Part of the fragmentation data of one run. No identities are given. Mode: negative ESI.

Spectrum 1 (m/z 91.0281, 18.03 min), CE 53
72.3002=999;68.9989=958;70.8034=926;59.4610=915;67.0528=897

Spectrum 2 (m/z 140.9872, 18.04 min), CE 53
91.9922=999;74.9993=845;84.5728=832;63.4945=804;80.3200=742;82.5144=710

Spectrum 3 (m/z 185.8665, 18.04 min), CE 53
61.9884=999;139.8739=660;157.8843=475;73.9038=220;82.8777=215;51.0226=177

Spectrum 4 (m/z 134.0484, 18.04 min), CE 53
134.0490=999;107.0374=358;92.0256=251;79.7258=217;55.8137=211;57.8839=169

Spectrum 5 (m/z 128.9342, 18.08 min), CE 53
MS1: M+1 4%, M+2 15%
84.9437=999;105.3077=113;65.1486=112;55.7982=111;57.7040=110;86.0017=109;54.1574=107;103.7463=104;84.1870=104;65.1046=103;65.3132=95;60.9136=90;52.5127=82

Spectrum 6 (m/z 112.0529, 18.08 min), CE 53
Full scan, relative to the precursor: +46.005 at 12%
112.0531=999;107.4588=122;67.2695=114;76.4677=111;97.1459=110

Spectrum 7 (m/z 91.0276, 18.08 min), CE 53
68.9518=999;69.3752=892;55.5004=761

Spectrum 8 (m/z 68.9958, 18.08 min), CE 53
62.7938=999;60.2747=972

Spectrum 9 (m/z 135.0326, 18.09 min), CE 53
92.0263=999;135.0330=992;65.0145=431;89.0252=235;66.0097=193;132.0238=128;51.9536=127;106.0299=120

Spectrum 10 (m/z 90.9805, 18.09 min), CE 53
84.8576=999;59.9855=878;75.1526=833;61.3853=736;79.3368=732;57.6316=725;74.0603=712;56.7407=669

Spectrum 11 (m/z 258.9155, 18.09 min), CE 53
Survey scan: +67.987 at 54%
91.9919=999;87.9261=841;72.6699=538;105.2663=477;74.4584=453;85.5845=445;73.0656=440;56.1785=421;53.1509=399;52.7166=379;51.5658=370

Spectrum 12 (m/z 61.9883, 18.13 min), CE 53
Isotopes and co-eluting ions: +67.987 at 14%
61.9884=999

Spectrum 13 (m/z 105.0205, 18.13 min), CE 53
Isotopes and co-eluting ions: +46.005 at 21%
59.0137=999;62.7090=96;86.7186=95;62.4248=91;57.1709=78;59.3435=78;62.6717=78;62.9172=78

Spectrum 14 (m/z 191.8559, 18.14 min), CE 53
61.9884=999;145.8641=404;163.8748=328;91.9919=237;186.8157=121;146.8864=114;92.8588=107

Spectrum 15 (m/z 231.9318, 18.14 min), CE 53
61.9882=999;99.9267=250;65.5386=134;70.9546=132;126.6166=132

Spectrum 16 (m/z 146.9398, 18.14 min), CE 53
61.9884=999

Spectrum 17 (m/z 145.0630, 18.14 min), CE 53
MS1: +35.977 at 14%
91.9897=999;59.8755=752;86.7148=685;137.1576=670;58.3526=646;51.3792=625;52.1165=559

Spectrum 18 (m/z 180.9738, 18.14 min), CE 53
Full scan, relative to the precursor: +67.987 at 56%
92.9207=999;150.6504=367;55.2117=308;69.0343=305;54.6050=291;55.8436=289

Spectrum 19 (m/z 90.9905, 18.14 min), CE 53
87.6385=999;56.6070=920;58.8018=904;59.7267=858

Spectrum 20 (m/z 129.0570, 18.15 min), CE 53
84.9439=999;64.9442=128;85.9626=125;67.6568=112;96.4592=112;67.1367=99

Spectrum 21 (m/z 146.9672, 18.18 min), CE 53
61.9883=999

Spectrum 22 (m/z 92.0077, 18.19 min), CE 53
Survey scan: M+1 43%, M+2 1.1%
76.7237=999;74.5671=888

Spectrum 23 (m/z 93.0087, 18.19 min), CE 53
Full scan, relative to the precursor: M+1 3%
79.7917=999;78.8009=973;50.2319=830;52.5843=823

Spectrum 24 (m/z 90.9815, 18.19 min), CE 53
68.6609=999;71.2520=958;51.8987=899

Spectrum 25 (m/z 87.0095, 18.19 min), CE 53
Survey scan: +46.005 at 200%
87.0091=999;77.1917=859;77.1970=783;62.8235=735;50.8217=696;54.6577=680;52.0084=673;67.6178=642

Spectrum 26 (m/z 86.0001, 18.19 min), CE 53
86.0003=999;54.2461=190;57.4580=189

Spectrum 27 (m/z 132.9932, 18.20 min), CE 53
68.9957=999;115.0051=583;71.0140=334;112.9871=204

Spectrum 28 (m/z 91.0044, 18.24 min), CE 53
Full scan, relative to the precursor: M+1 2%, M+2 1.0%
84.9439=999;72.3610=969;51.8084=964;53.8005=926;59.4895=844;79.0136=829;63.5579=829;67.4431=795

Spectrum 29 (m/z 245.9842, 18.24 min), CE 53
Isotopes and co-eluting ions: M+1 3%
61.9884=999

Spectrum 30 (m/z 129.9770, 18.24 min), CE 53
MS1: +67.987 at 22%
61.9884=999;88.0412=24;69.0948=21

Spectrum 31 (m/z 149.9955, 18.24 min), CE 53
106.0061=999;127.9144=906;50.8426=856;87.2202=815;56.4081=805;78.3515=805;95.2228=794;72.3783=763;70.7142=741;61.1725=740;67.6179=718

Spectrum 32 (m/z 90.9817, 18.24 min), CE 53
59.9854=999;75.7213=918;54.9715=880

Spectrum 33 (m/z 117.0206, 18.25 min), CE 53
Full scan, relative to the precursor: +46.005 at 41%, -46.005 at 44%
73.0298=999;91.9910=453;117.0214=309;99.9270=247;60.9519=191

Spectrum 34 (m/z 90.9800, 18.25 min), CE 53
70.7453=999;51.6955=924

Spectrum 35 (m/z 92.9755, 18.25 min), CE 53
65.0144=999;87.7484=799;87.7539=793;67.2884=635;67.0731=631;55.8734=622;52.3087=599

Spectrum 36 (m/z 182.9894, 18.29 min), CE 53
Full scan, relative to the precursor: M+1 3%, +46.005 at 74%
68.9958=999;112.9871=259

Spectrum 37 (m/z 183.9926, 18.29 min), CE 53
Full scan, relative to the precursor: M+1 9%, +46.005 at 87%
68.9958=999;69.9994=412;113.9905=224;91.9909=105;95.9689=77;135.1236=69;162.1588=69;57.9757=68;128.1316=65

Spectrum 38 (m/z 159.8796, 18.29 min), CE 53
61.9884=999;141.8698=245;159.8793=144;91.9920=112;112.9191=76;62.0556=69

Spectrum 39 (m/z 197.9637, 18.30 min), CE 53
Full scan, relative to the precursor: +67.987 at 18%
61.9884=999;68.9960=77;163.0283=67;106.8613=65;58.0817=56;58.0616=54

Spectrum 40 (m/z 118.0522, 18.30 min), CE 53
74.0251=999;72.0094=662;107.7893=595;65.6034=566;83.5001=527;62.7042=517;76.8893=494;59.2812=455

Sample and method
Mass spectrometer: Thermo Q Exactive Orbitrap
This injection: run type: pooled QC; treatment group: Quality Control; material: Duodenum; chromatography: HILIC; Merck SeQuant ZIC-HILIC (150 x 2.1 mm, 5 µm)
Title: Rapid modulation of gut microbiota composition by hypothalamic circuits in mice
